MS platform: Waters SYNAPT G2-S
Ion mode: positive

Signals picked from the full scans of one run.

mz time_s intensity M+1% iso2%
704.4337 572 1.3e4 - -
741.9576 572 1.3e4 - -
723.7865 572 1.3e4 - -
747.8613 572 1.0e4 - -
659.4255 572 1.0e4 - -
765.6722 572 9.5e3 - -
735.9588 572 8.6e3 - -
738.2634 572 8.2e3 - -
728.7879 572 8.0e3 112 -
750.2661 572 7.6e3 - -
759.4776 576 3.4e4 - -
695.4286 576 3.1e4 51 78
797.4961 576 3.0e4 45 89
741.4625 576 3.0e4 - -
724.4492 576 2.9e4 63 -
721.4489 576 2.8e4 - -
730.4566 576 2.8e4 45 -
806.5062 576 2.7e4 68 -
786.4931 576 2.7e4 76 -
755.4750 576 2.6e4 - -
720.4534 576 2.6e4 - -
761.4759 576 2.5e4 - -
800.4982 576 2.4e4 - -
810.5185 576 2.4e4 - -
693.4443 576 2.3e4 44 -
729.4495 576 2.3e4 - -
672.4204 576 2.3e4 60 -
779.4850 576 2.2e4 - -
701.4396 576 2.2e4 49 -
743.4705 576 2.2e4 - -
748.4730 576 2.1e4 - -
773.4805 576 2.1e4 - -
744.4607 576 2.1e4 - -
766.4901 576 2.1e4 79 -
825.5238 576 2.0e4 60 -
700.4386 576 2.0e4 - -
733.4509 576 1.9e4 - -
821.5124 576 1.9e4 83 -
645.4055 576 1.9e4 - -
788.5112 576 1.8e4 - -
827.5072 576 1.8e4 - -
676.4231 576 1.8e4 52 -
704.4461 576 1.7e4 - -
667.4196 576 1.6e4 - -
802.4984 576 1.6e4 - -
844.5269 576 1.6e4 - -
660.4178 576 1.5e4 - -
681.4384 576 1.5e4 - -
650.4074 576 1.5e4 - -
721.2444 576 1.5e4 - -
731.9494 576 1.5e4 137 -
772.4740 576 1.4e4 78 -
785.4818 576 1.4e4 - -
789.0031 576 1.4e4 - -
752.9725 576 1.3e4 - -
664.4232 576 1.3e4 - -
750.8631 576 1.3e4 - -
763.9791 576 1.3e4 - -
725.4691 576 1.3e4 - -
785.8869 576 1.3e4 - -
747.6650 576 1.3e4 - -
778.1477 576 1.3e4 224 -
758.8012 576 1.2e4 - -
639.3903 576 1.2e4 - -
679.9250 576 1.2e4 - -
842.5239 576 1.2e4 - -
635.4003 576 1.2e4 - -
751.4578 576 1.2e4 - -
713.7839 576 1.1e4 - -
714.7754 576 1.1e4 - -
812.0081 576 1.1e4 - -
738.1305 576 1.1e4 - -
632.3952 576 1.1e4 - -
642.3956 576 1.0e4 - -
710.9459 576 9.7e3 - -
629.3949 576 9.1e3 - -
756.6653 576 8.8e3 - -
788.4940 581 3.0e4 - -
757.4764 581 2.7e4 - -
726.4588 581 2.7e4 - -
742.4642 581 2.7e4 55 -
791.4956 581 2.7e4 - -
795.5092 581 2.6e4 48 -
779.4923 581 2.6e4 - -
740.4689 581 2.6e4 59 -
711.4470 581 2.5e4 - -
683.4217 581 2.5e4 66 100
793.4982 581 2.5e4 - -
758.4782 581 2.5e4 - -
717.4478 581 2.3e4 - -
712.4423 581 2.3e4 58 -
735.4597 581 2.2e4 - -
770.4899 581 2.2e4 - -
777.4972 581 2.2e4 - -
837.5247 581 2.2e4 63 -
750.4654 581 2.2e4 - -
699.4385 581 2.1e4 - -
830.5186 581 2.1e4 - -
716.4435 581 2.1e4 - -
813.5123 581 2.1e4 76 -
